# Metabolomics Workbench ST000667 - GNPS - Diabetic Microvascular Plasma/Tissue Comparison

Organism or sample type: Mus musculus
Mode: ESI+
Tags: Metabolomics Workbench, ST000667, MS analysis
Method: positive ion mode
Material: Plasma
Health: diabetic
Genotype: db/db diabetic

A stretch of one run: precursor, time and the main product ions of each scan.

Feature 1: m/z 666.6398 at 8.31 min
666.6354	1.00
648.6238	0.51
369.3371	0.18
631.5638	0.17
337.2754	0.14
282.2783	0.04
264.2701	0.03
300.2903	0.03
630.6237	0.03
318.3044	0.02
630.6050	0.02
340.2960	0.01
349.3471	0.01
339.2878	0.01
631.6393	0.01
366.3740	0.01
265.2509	0.01

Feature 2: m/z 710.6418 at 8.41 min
692.6543	1.00
693.5969	0.40
59.0632	0.36
675.6585	0.34
674.6465	0.29
675.6273	0.27
693.6669	0.21
157.0890	0.18
650.4272	0.16
650.2243	0.16
645.6544	0.16
675.5924	0.15
182.1874	0.13
603.6189	0.13
568.5136	0.12
339.2949	0.11
381.0897	0.10
650.4380	0.10

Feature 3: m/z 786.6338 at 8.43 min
645.6156	1.00
184.0728	0.48

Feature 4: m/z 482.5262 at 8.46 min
283.1739	1.00
465.3859	0.27
133.0859	0.18
465.4914	0.17
482.5279	0.14
177.1118	0.14
89.0613	0.13
465.4625	0.08
465.3659	0.06

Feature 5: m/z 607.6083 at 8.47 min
607.6147	1.00
59.0630	0.21
413.2649	0.15
590.5949	0.07
217.0202	0.06
589.5919	0.02
495.2791	0.02
218.0196	0.02
237.0811	0.02
590.5466	0.01
572.6005	0.01
83.1149	0.01

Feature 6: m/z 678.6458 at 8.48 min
643.6354	1.00
661.6047	0.53
580.5364	0.49
661.6483	0.23
676.3871	0.20
643.6596	0.20
574.5406	0.19
59.0630	0.16
337.2773	0.14
177.1082	0.14
643.5289	0.13
620.5488	0.13
618.1763	0.13
195.0386	0.11
71.0874	0.09
179.1443	0.07

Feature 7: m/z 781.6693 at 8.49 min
781.6652	1.00
721.5198	0.23
721.5743	0.22
661.5045	0.12
587.5615	0.07
743.4800	0.07
59.0630	0.05
722.4788	0.05
217.0139	0.05
721.4738	0.04
661.5229	0.04
592.5073	0.04
630.6321	0.03
184.0721	0.03
370.3644	0.02
746.6369	0.02
146.9803	0.02
721.4265	0.01

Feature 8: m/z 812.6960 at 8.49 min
794.6810	1.00
812.6913	0.76
632.6295	0.35
671.6368	0.25
614.6230	0.20
264.2701	0.18
752.5977	0.12
184.0734	0.08
650.6408	0.06
602.6291	0.03
282.2812	0.03
752.4346	0.03
671.6091	0.03
627.5489	0.02
511.3902	0.02

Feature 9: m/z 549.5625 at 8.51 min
476.4206	1.00
420.3556	0.63
149.0596	0.36
549.5660	0.35
532.4795	0.26
167.0715	0.19
419.3489	0.18
475.4151	0.16
150.0627	0.13
107.0516	0.13
163.1120	0.08
531.5571	0.07
168.0721	0.07
195.0374	0.06
531.5219	0.05
205.1237	0.05
237.0894	0.05
419.3719	0.03

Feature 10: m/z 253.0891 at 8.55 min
195.0362	1.00
116.9680	0.73
59.0629	0.38
253.0891	0.15
134.9790	0.05
114.9528	0.04
88.9364	0.03
152.9903	0.02

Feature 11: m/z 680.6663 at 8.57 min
680.6650	1.00
663.4515	0.58
607.3878	0.17
551.3268	0.14
59.0630	0.12
495.2684	0.11
604.5999	0.04
663.6840	0.03
662.6544	0.02
383.3206	0.02
264.2677	0.02
407.3202	0.02
645.6351	0.02
663.6238	0.01
565.5201	0.01

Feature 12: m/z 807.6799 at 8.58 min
807.6841	1.00
184.0764	0.18
59.0630	0.15
747.5392	0.10
805.0657	0.08
747.6097	0.08
682.2778	0.07
645.5422	0.07
444.0294	0.04
725.5201	0.04
217.0265	0.03
195.0371	0.03
184.0671	0.03
687.5059	0.02
430.0039	0.01

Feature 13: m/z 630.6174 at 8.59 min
630.6147	1.00
264.2687	0.46
282.2766	0.11
612.6015	0.05
262.2551	0.05
600.5947	0.04
252.2728	0.01

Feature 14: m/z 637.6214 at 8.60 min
637.6158	1.00
620.6359	0.69
59.0616	0.20
602.5216	0.12
579.3455	0.11
59.0752	0.10
620.5731	0.05
59.0824	0.04
619.6014	0.03

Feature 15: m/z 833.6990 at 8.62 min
833.6958	1.00
59.0626	0.05
195.0347	0.02
184.0748	0.02
773.4570	0.02
773.6101	0.02
429.3829	0.01
773.5475	0.01
648.6009	0.01
830.6111	0.01
816.7789	0.01
751.5606	0.01
727.5687	0.01
671.5906	0.01
650.4983	0.01
639.1485	0.01
639.6053	0.01

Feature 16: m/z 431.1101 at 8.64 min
237.0837	1.00
195.0356	0.64
116.9683	0.19
431.1124	0.13
134.9780	0.05

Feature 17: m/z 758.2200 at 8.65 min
758.2213	1.00
281.0513	0.15
503.1062	0.14
429.0876	0.09
341.0187	0.07
355.0687	0.06
415.0355	0.06
221.0846	0.03
299.0624	0.03
326.9649	0.01
359.0266	0.01
147.0658	0.01
295.1044	0.01
149.0450	0.01
207.0331	0.01
741.1933	0.01
475.0048	0.01
266.9994	0.01

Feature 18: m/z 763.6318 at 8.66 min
763.6350	1.00
283.0516	0.08
59.0624	0.07
508.1055	0.04
506.1049	0.04
358.0715	0.04
284.0482	0.04
507.0953	0.03
728.7332	0.03
184.0728	0.03
432.0777	0.03
431.0894	0.03
301.0704	0.03
343.0156	0.03
746.7236	0.03
505.0945	0.02
345.0128	0.02
299.0656	0.02

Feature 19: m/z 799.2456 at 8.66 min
799.2476	1.00
411.0469	0.70
217.0182	0.39
605.0753	0.19
59.0625	0.10
393.0359	0.02
587.0697	0.02

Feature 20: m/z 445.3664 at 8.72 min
296.9906	1.00
165.0948	0.75
428.3648	0.72
195.0377	0.65
236.9410	0.54
322.9177	0.42
259.0098	0.37
251.1256	0.37
59.0633	0.36
384.9299	0.23
64.9798	0.19
109.1017	0.12

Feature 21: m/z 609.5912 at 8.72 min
592.6087	1.00
415.2027	0.98
59.0619	0.69
549.5504	0.43
591.5419	0.11
415.2284	0.09

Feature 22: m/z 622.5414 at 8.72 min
529.4597	1.00
473.3999	0.37
161.0951	0.28
203.1060	0.26
545.4532	0.24
546.4616	0.13
605.6213	0.12
622.5334	0.10
275.1640	0.08
276.1730	0.08
217.1588	0.08
219.1012	0.06
259.1683	0.05
261.1508	0.05
501.4674	0.02

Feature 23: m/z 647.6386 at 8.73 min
59.0619	1.00
259.0637	0.99
445.3665	0.62
630.5399	0.53
217.0234	0.49
629.6669	0.42
373.3541	0.32
630.5118	0.32
612.5749	0.31
453.0894	0.27
59.0694	0.25
573.6126	0.20
139.0752	0.20
630.6331	0.18
85.1030	0.15

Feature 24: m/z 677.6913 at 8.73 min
579.5308	1.00
59.0624	1.00
660.6654	0.46
659.6725	0.44
595.4993	0.25
579.5563	0.24
547.4349	0.23
617.1786	0.21
572.9875	0.17
281.2678	0.15
641.6241	0.13
595.5372	0.13
547.4730	0.12
642.6331	0.12
383.3422	0.10
659.6394	0.09
660.6211	0.07
595.5538	0.07

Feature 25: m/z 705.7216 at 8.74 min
705.7165	1.00
59.0617	0.14
619.6327	0.12
264.2697	0.07
619.6025	0.05
637.6279	0.04
618.6134	0.03
386.3503	0.03
670.6461	0.02
645.6252	0.02
265.2716	0.02
590.5657	0.02
636.6379	0.02
688.6587	0.02
408.3621	0.01
687.5583	0.01
369.3399	0.01
601.6108	0.01

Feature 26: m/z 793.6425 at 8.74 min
793.6509	1.00
599.5604	0.12
59.0636	0.07
735.5989	0.06
494.3908	0.05
217.0153	0.04
430.3798	0.04
445.3646	0.04
429.3818	0.04
673.5402	0.03
776.7661	0.02
733.6118	0.02
604.5325	0.02
493.3887	0.02
735.5530	0.01
599.5201	0.01
695.6010	0.01

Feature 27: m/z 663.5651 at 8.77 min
663.5588	1.00
645.6451	0.46
551.3284	0.36
59.0630	0.25
264.2654	0.20
495.2524	0.17
607.3879	0.17
581.4904	0.17
495.2721	0.16
646.5910	0.10
645.6076	0.09
607.4109	0.08
627.6296	0.06
439.2252	0.06
603.3380	0.05
581.5224	0.04
603.4697	0.04
265.2703	0.04

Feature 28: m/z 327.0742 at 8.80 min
327.0785	1.00
266.9875	0.19
224.9779	0.19
215.0231	0.09
153.0683	0.09
152.0607	0.09
233.0405	0.08
251.0476	0.08
267.0033	0.07
228.0921	0.07
251.0004	0.04
151.0573	0.03
223.0275	0.02
171.0806	0.02
104.9907	0.01
224.8935	0.01
168.0548	0.01
77.0445	0.01

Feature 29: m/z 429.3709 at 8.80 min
429.3688	1.00
165.0899	0.27
371.0556	0.25
205.1236	0.13
235.0699	0.08
163.1114	0.07
195.0385	0.07
116.9671	0.07
371.0397	0.06
303.2314	0.06
195.0301	0.06
329.0148	0.05
237.0898	0.04
344.1324	0.04
149.0966	0.04
177.0913	0.04
201.1516	0.03
59.0630	0.03

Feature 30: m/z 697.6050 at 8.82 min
697.6068	1.00
59.0624	0.14
370.3500	0.14
369.3535	0.10
680.5634	0.06
582.5543	0.03
662.6767	0.02
161.1286	0.02
582.5248	0.02
530.4849	0.02
530.4554	0.02
311.2291	0.02
312.2204	0.01
293.2146	0.01
311.2168	0.01
95.0845	0.01
370.3751	0.01

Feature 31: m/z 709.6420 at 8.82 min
59.0635	1.00
589.5072	0.84
692.4684	0.24
397.6697	0.18
649.5632	0.12

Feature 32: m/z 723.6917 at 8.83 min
706.5043	1.00
370.3517	0.74
369.3569	0.59
723.6891	0.48
688.6539	0.23
301.2144	0.19
59.0618	0.19
688.5707	0.09
319.2331	0.08
706.4673	0.07
663.5798	0.07
368.8139	0.07
710.2930	0.05
57.0735	0.05
688.6299	0.04
147.1138	0.04
706.5843	0.03
288.2754	0.03

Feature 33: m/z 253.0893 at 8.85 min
195.0355	1.00
116.9682	0.75
59.0627	0.39
253.0884	0.13
134.9776	0.06
88.9378	0.03
114.9517	0.02
152.9892	0.02

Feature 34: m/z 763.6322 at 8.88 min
763.6229	1.00
59.0628	0.22
746.7292	0.11
728.7443	0.06
703.5216	0.06
184.0732	0.06
217.0219	0.03
746.7521	0.02
703.5634	0.02
761.1127	0.02
530.4640	0.02
659.6382	0.02
728.7078	0.02
704.0505	0.02
601.5284	0.02
195.0335	0.01
745.6895	0.01
745.7511	0.01

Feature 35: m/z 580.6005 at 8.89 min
580.6033	1.00
563.5649	0.74
563.5873	0.60
545.5779	0.16
269.2455	0.14
505.5226	0.11
377.3848	0.09
227.1991	0.07
311.2899	0.07
185.1557	0.07
493.4988	0.06
151.1485	0.05
251.2320	0.05
479.4835	0.04
57.0719	0.04
149.1348	0.04
293.2765	0.03
223.2069	0.03

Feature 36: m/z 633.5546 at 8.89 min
429.3721	1.00
445.3706	0.32
430.3772	0.12
417.3653	0.05
59.0619	0.04
303.2267	0.04
165.0912	0.03
615.6251	0.03
139.0696	0.02
289.3093	0.02
265.2738	0.02

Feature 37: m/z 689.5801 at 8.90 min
59.0622	1.00
370.3580	0.59
495.0959	0.24
672.5668	0.19
657.6108	0.14
413.2582	0.11
629.2601	0.09
627.4488	0.09
113.0740	0.08
259.0645	0.06

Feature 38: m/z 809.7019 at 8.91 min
809.7062	1.00
774.6238	0.08
626.5247	0.06
615.5566	0.05
750.4846	0.05
59.0627	0.04
184.0725	0.04
807.0744	0.04
647.5673	0.03
727.4766	0.03
792.7021	0.03
429.3732	0.03
749.5947	0.02
792.6574	0.02
776.5876	0.02
750.5455	0.02
722.4757	0.02
615.5729	0.02

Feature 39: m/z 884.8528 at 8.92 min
547.5194	1.00
884.8523	0.64
210.1868	0.17
227.2120	0.10
530.4977	0.05
849.7220	0.04
867.6826	0.03
545.7746	0.03
824.4943	0.02

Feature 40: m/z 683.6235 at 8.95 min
683.6161	1.00
665.6666	0.65
578.5179	0.28
384.3207	0.16
409.3343	0.12
383.3172	0.12
410.3291	0.10
623.5620	0.09
59.0625	0.09
666.4513	0.08
647.6594	0.07
300.2887	0.05
411.3409	0.05
610.4048	0.04
647.6299	0.03
427.3541	0.03
311.3159	0.02
681.4126	0.02

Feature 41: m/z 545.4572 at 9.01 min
545.4523	1.00
275.1648	0.17
219.1019	0.11
293.1750	0.08
527.4541	0.06
247.1673	0.05
380.9990	0.04
233.1501	0.03
177.0913	0.03
499.4499	0.02
489.3892	0.02
517.4790	0.02
462.9542	0.02
257.1525	0.02
163.1090	0.01
237.0846	0.01
487.4335	0.01
397.0678	0.01

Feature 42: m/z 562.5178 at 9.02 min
433.3630	1.00
545.4523	0.95
121.0653	0.60
275.1619	0.39
489.4280	0.38
163.0748	0.33
219.0997	0.30
247.1658	0.24
181.0856	0.24
175.0764	0.13
545.4946	0.10
217.0197	0.09
161.1001	0.07
135.0822	0.07
233.1510	0.07
229.1551	0.07
175.1119	0.04

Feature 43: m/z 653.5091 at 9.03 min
653.5112	1.00
511.3715	0.20
348.3030	0.14
243.1321	0.10
264.2726	0.07
597.4487	0.06
568.4462	0.06
433.3619	0.05
635.6389	0.05
291.2690	0.04
634.6259	0.04
511.3492	0.03
635.6699	0.02
618.5785	0.02
363.2842	0.02
59.0635	0.02
262.9795	0.02
433.3854	0.01

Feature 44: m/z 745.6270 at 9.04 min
745.6240	1.00
59.0628	0.11
685.4175	0.10
710.6093	0.05
195.0368	0.05
369.3537	0.04
685.5059	0.03
728.5653	0.02
429.3653	0.02
743.2303	0.02
685.3768	0.02
685.5884	0.02
685.6761	0.02
727.5828	0.01
685.5413	0.01
370.3490	0.01

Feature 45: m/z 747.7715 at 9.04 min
747.7665	1.00
553.6114	0.17
59.0626	0.14
195.0308	0.02
661.5403	0.02
369.3510	0.02
730.6562	0.01
400.3594	0.01
685.5468	0.01
553.5661	0.01
184.0723	0.01
729.6895	0.01
729.7276	0.01
687.5529	0.01
661.5875	0.01
155.0690	0.01
552.6119	0.01
430.3748	0.01

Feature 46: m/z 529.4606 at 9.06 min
529.4579	1.00
335.1243	0.19
217.0175	0.12
219.1760	0.10
259.1663	0.08
235.1704	0.07
487.4728	0.07
217.1553	0.06
293.1963	0.03
335.2269	0.03
487.4445	0.03
277.1864	0.02
487.0607	0.02
473.3972	0.02
429.1001	0.02
233.1942	0.02
203.1017	0.02
201.1314	0.02

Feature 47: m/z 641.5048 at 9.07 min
195.0361	1.00
371.0538	0.96
389.0637	0.64
565.0778	0.60
253.0892	0.26
641.5033	0.10
583.0921	0.08
568.4269	0.07
116.9669	0.06
348.3035	0.05
59.0616	0.05
447.1143	0.03
329.0141	0.03
624.6053	0.02

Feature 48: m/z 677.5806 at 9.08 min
677.5712	1.00
617.1828	0.66
617.5455	0.29
660.6087	0.27
59.0633	0.17
659.6535	0.17
579.5229	0.12
617.5253	0.08
645.5657	0.05
579.5492	0.05
660.6724	0.04
141.1281	0.03
483.3473	0.03
69.0768	0.02
262.2563	0.02
446.3641	0.01

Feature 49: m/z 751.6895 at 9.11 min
710.3809	1.00
709.3751	0.05

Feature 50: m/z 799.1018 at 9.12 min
411.0467	1.00
217.0179	0.58
605.0776	0.32
799.1035	0.23
587.0629	0.03
393.0348	0.02

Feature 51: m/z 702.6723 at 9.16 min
369.3499	1.00
685.5490	0.62
317.2129	0.40
685.6052	0.22
503.3193	0.20
59.0627	0.19
215.1833	0.13
544.5525	0.11
685.4214	0.10
685.6441	0.10
649.4928	0.10
644.5209	0.10
195.0379	0.09
371.0967	0.09
365.3652	0.09
620.5349	0.09
334.2046	0.09
333.2112	0.09

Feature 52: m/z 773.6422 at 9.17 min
773.6524	1.00
195.0365	0.09
221.0836	0.06
713.5693	0.06
369.1219	0.05
756.2487	0.05
296.1057	0.05
713.6141	0.04
370.1247	0.04
59.0631	0.04
617.5780	0.03
609.5534	0.03
755.7509	0.03
708.4592	0.03
295.1036	0.02
729.6035	0.02
429.3897	0.02
756.6630	0.02

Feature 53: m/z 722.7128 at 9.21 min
722.7108	1.00
369.3505	0.22
59.0629	0.14
687.6953	0.04
705.6964	0.04
705.7388	0.03
528.5471	0.03
607.5665	0.03
705.4910	0.02
705.5795	0.02
704.6885	0.02
687.7261	0.02
646.6409	0.02
671.5746	0.02
671.5954	0.02
705.6310	0.02
704.6174	0.01
720.4033	0.01

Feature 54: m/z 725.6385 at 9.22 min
725.6464	1.00
59.0626	0.35
643.6335	0.06
531.2972	0.02
531.2729	0.02
643.5059	0.02
195.0340	0.02
605.5549	0.01
690.6713	0.01
672.6908	0.01
627.5190	0.01
708.7545	0.01
707.6552	0.01
690.7390	0.01
637.1793	0.01
621.2137	0.01
371.3605	0.01
335.1334	0.01

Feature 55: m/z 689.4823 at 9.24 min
689.4829	1.00
511.3750	0.93
348.2975	0.53
568.4459	0.38
243.1345	0.21
629.2729	0.14
369.3470	0.11
370.3539	0.09
551.5059	0.08
305.2401	0.07
469.3411	0.07
540.4663	0.05
495.1380	0.05
239.0057	0.05
568.4771	0.05
259.0624	0.05
672.4395	0.05
235.1700	0.05

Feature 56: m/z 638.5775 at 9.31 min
638.5803	1.00
603.5416	0.73
621.6004	0.35
339.2814	0.31
339.2999	0.29
603.5870	0.28
313.2774	0.25
314.2698	0.20
621.4808	0.14
620.6437	0.14
603.5191	0.14
603.6252	0.14
603.6530	0.14
585.6370	0.14
354.3364	0.11
95.0880	0.08
444.2319	0.06
99.1286	0.06

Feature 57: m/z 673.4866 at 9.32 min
638.6205	1.00
358.3369	0.21
640.6416	0.12
370.3519	0.09
560.0667	0.07
360.3470	0.05
195.0334	0.05

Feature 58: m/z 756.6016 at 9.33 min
756.6042	1.00
696.5847	0.37
337.2414	0.20
355.2504	0.08
397.2944	0.03
714.5664	0.02

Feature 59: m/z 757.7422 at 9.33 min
757.7386	1.00
697.5881	0.68
100.1125	0.30
337.2404	0.24
338.2436	0.20
696.5901	0.07
356.2547	0.07
355.2602	0.06
355.2457	0.05
715.5816	0.04
83.0873	0.04
417.3116	0.03
195.0332	0.03
755.3249	0.02
715.6181	0.02
398.3031	0.02
641.6166	0.02
69.0495	0.01

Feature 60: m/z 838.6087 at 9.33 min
778.5875	1.00
838.6078	0.49
419.2447	0.13
680.6234	0.07
761.5062	0.07
821.6810	0.04
773.5341	0.04
498.3110	0.03

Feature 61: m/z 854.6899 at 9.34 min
195.0360	1.00
196.0386	0.28
794.5593	0.19
116.9680	0.05
581.4828	0.04
681.6324	0.04
680.6183	0.03
680.5993	0.03
794.6227	0.02

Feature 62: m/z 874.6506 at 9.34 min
680.6190	1.00
874.6467	0.79
217.0174	0.51

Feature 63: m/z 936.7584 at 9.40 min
936.7554	1.00
919.7275	0.21
575.5040	0.13
663.4980	0.07
901.7293	0.06
591.4963	0.06
577.5189	0.05
623.5009	0.05
876.5624	0.04
637.4814	0.03
573.4996	0.02
601.5252	0.02
339.2946	0.02
639.4958	0.02
665.5106	0.02
649.5204	0.02
742.6922	0.02
599.4909	0.02

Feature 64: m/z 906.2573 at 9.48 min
906.2566	1.00
429.0885	0.18
355.0698	0.12
341.0181	0.04
281.0512	0.03
221.0837	0.03
503.1061	0.02
295.1027	0.01
415.0369	0.01
889.2367	0.01
651.1497	0.01
359.0253	0.01
577.1233	0.01
299.0622	0.01
369.1215	0.01
400.9824	0.01
267.0000	0.01
207.0323	0.01

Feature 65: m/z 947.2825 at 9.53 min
947.2876	1.00
911.9556	0.07
929.9334	0.06
59.0635	0.05
929.8774	0.03
893.9144	0.03
195.0421	0.02
929.8103	0.02
753.3513	0.02
911.9109	0.02
888.7979	0.02
855.8611	0.02
842.9376	0.02
928.8638	0.01
886.8740	0.01
883.9009	0.01
849.8087	0.01
742.8749	0.01

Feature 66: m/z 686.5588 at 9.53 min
686.5543	1.00
318.2120	0.08
369.3459	0.07
317.2092	0.06
370.3563	0.06
431.0847	0.02
431.1089	0.02
371.1151	0.02
669.6386	0.02
223.0890	0.01
429.0923	0.01
356.0699	0.01
343.0121	0.01
73.0489	0.01
243.1513	0.01

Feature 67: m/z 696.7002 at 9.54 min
581.5408	1.00
123.1199	0.14
579.5269	0.14
661.6371	0.12
678.6492	0.10
328.3069	0.07
580.5414	0.07
503.5131	0.06
155.1105	0.06
399.3509	0.06
59.0652	0.05
113.1342	0.05
679.6607	0.05
661.7043	0.05
661.6099	0.05
139.1454	0.04
95.0861	0.04
111.1179	0.03

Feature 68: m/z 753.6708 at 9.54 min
753.6724	1.00
59.0632	0.24
671.6553	0.13
736.7140	0.10
718.7072	0.07
693.5050	0.04
508.4521	0.04
693.5728	0.04
691.4856	0.03
690.7064	0.03
671.6158	0.03
671.6845	0.03
495.4292	0.02
744.9769	0.02
123.0832	0.01
693.6445	0.01
197.0844	0.01

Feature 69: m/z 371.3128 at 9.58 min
195.0357	1.00
116.9684	0.47
59.0633	0.32
329.0068	0.27
353.0469	0.17
310.9934	0.17
268.9543	0.11
288.9906	0.06
311.0131	0.06
159.0144	0.05
184.8562	0.05
129.0541	0.04
268.2668	0.04
232.9792	0.04
88.9367	0.03
105.0299	0.03
192.8979	0.03
288.9375	0.02

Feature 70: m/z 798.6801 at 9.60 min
781.6544	1.00
227.0557	0.86
411.0472	0.57
511.3633	0.47
605.0792	0.28
259.0839	0.27
217.0201	0.25
155.0695	0.12
213.0426	0.11
749.6267	0.09
604.5909	0.08
511.3882	0.07
604.5454	0.07
605.1003	0.06
781.7251	0.05
509.7122	0.03
796.1125	0.03
794.1426	0.03

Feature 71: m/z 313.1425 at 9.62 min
149.0219	1.00
91.0549	0.76
226.9896	0.49
205.0868	0.30
105.0286	0.29
269.0442	0.19
62.9845	0.15
295.0724	0.13
269.0302	0.11
65.0402	0.06
144.9870	0.05
59.0614	0.04

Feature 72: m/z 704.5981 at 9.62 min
369.3526	1.00
704.6069	0.41
669.6572	0.10
161.1324	0.08
687.5554	0.07
301.2146	0.06
175.1501	0.04
233.2289	0.04
687.6972	0.03
147.1157	0.03
135.1141	0.03
247.2464	0.03
123.1188	0.02
179.1773	0.02
687.6028	0.02
385.3413	0.02
367.3405	0.02
319.2282	0.02

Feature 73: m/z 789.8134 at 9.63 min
789.8112	1.00
184.0724	0.08
59.0627	0.08
729.5684	0.06
703.5952	0.03
772.7750	0.02
682.2970	0.01
577.5167	0.01
516.4120	0.01
195.0388	0.01
631.7961	0.01
195.0259	0.01
468.4087	0.01

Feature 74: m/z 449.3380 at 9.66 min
59.0625	1.00
449.3354	0.54
388.9119	0.37
361.0456	0.35
360.9713	0.35
388.9328	0.28
388.9940	0.28
178.9573	0.25
195.0354	0.22
128.9527	0.21
195.0500	0.16
246.8741	0.15
197.0363	0.07
